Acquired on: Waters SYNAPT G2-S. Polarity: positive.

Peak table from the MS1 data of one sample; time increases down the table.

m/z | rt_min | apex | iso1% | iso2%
145.030 | 0.14 | 3.6e2 | - | -
189.047 | 0.44 | 6.2e3 | - | -
143.041 | 0.44 | 4.6e3 | - | -
126.973 | 0.44 | 3.1e3 | - | -
138.973 | 0.46 | 7.0e3 | - | -
112.007 | 0.46 | 5.2e3 | - | -
144.993 | 0.46 | 3.5e3 | - | -
202.935 | 0.46 | 1.6e3 | - | -
125.986 | 0.46 | 1.0e3 | - | -
291.155 | 0.48 | 2.3e3 | - | -
189.160 | 0.49 | 3.4e3 | - | -
347.122 | 0.49 | 2.0e3 | - | -
203.053 | 0.53 | 2.6e3 | - | -
250.093 | 0.53 | 1.2e3 | - | -
395.095 | 0.53 | 6.5e2 | - | -
114.092 | 0.53 | 6.4e2 | - | -
225.124 | 0.55 | 5.8e3 | - | -
141.066 | 0.55 | 5.1e3 | - | -
132.102 | 0.55 | 4.9e3 | - | -
705.184 | 0.55 | 4.7e3 | - | -
160.097 | 0.55 | 3.6e3 | - | -
689.210 | 0.55 | 3.4e3 | - | -
157.061 | 0.55 | 1.5e3 | - | -
351.069 | 0.55 | 1.1e3 | - | -
171.077 | 0.57 | 7.0e3 | - | -
132.066 | 0.57 | 6.3e3 | - | -
110.072 | 0.57 | 6.0e3 | - | -
129.103 | 0.57 | 4.8e3 | - | -
152.082 | 0.57 | 4.1e3 | - | -
156.077 | 0.57 | 3.5e3 | - | -
248.113 | 0.57 | 3.3e3 | - | -
277.090 | 0.57 | 2.7e3 | - | -
125.071 | 0.57 | 2.5e3 | - | -
453.125 | 0.57 | 2.3e3 | - | -
102.055 | 0.57 | 1.9e3 | - | -
293.063 | 0.57 | 1.8e3 | - | -
147.113 | 0.57 | 1.5e3 | - | -
244.080 | 0.57 | 1.1e3 | - | -
206.102 | 0.57 | 7.0e2 | - | -
244.165 | 0.57 | 6.5e2 | - | -
170.092 | 0.59 | 5.4e3 | - | -
245.113 | 0.59 | 4.0e3 | - | -
187.108 | 0.59 | 2.9e3 | - | -
351.175 | 0.59 | 2.0e3 | - | -
239.139 | 0.59 | 1.9e3 | - | -
260.113 | 0.59 | 1.8e3 | - | -
247.130 | 0.59 | 1.8e3 | - | -
228.098 | 0.59 | 1.5e3 | - | -
255.134 | 0.59 | 1.5e3 | - | -
184.060 | 0.59 | 1.4e3 | - | -
176.129 | 0.59 | 1.3e3 | - | -
126.092 | 0.59 | 1.1e3 | - | -
291.128 | 0.59 | 9.8e2 | - | -
175.108 | 0.59 | 9.5e2 | - | -
241.118 | 0.59 | 8.2e2 | - | -
186.076 | 0.59 | 8.1e2 | - | -
256.092 | 0.59 | 7.7e2 | - | -
206.967 | 0.59 | 5.6e2 | - | -
232.118 | 0.59 | 5.0e2 | - | -
272.171 | 0.59 | 4.3e2 | - | -
223.073 | 0.59 | 4.2e2 | - | -
123.056 | 0.61 | 6.6e3 | - | -
298.094 | 0.61 | 5.2e3 | - | -
287.142 | 0.61 | 4.8e3 | - | -
231.170 | 0.61 | 4.3e3 | 15 | -
110.060 | 0.61 | 4.0e3 | - | -
162.022 | 0.61 | 3.3e3 | - | -
194.092 | 0.61 | 2.4e3 | - | -
291.155 | 0.61 | 2.4e3 | - | -
217.069 | 0.61 | 2.3e3 | - | -
142.050 | 0.61 | 1.7e3 | - | -
227.064 | 0.61 | 1.7e3 | - | -
168.066 | 0.61 | 1.6e3 | - | -
112.076 | 0.61 | 1.4e3 | - | -
160.061 | 0.61 | 1.4e3 | - | -
363.070 | 0.61 | 1.3e3 | - | -
200.092 | 0.61 | 1.3e3 | - | -
140.082 | 0.61 | 1.2e3 | - | -
216.123 | 0.61 | 1.2e3 | - | -
258.145 | 0.61 | 1.1e3 | - | -
237.036 | 0.61 | 1.1e3 | - | -
238.077 | 0.61 | 1.1e3 | - | -
216.098 | 0.61 | 1.1e3 | - | -
242.102 | 0.61 | 9.4e2 | - | -
185.042 | 0.61 | 9.1e2 | - | -
228.123 | 0.61 | 6.5e2 | - | -
218.102 | 0.61 | 6.2e2 | - | -
192.033 | 0.61 | 5.0e2 | - | -
236.058 | 0.61 | 5.0e2 | - | -
187.072 | 0.61 | 4.0e2 | - | -
153.999 | 0.61 | 3.6e2 | - | -
124.087 | 0.63 | 6.7e3 | - | -
189.087 | 0.63 | 5.7e3 | - | -
166.098 | 0.63 | 5.2e3 | - | -
353.112 | 0.63 | 4.7e3 | - | -
183.113 | 0.63 | 2.8e3 | - | -
287.135 | 0.63 | 2.7e3 | - | -
313.052 | 0.63 | 2.4e3 | - | -
112.112 | 0.63 | 2.3e3 | - | -
101.060 | 0.63 | 2.0e3 | - | -
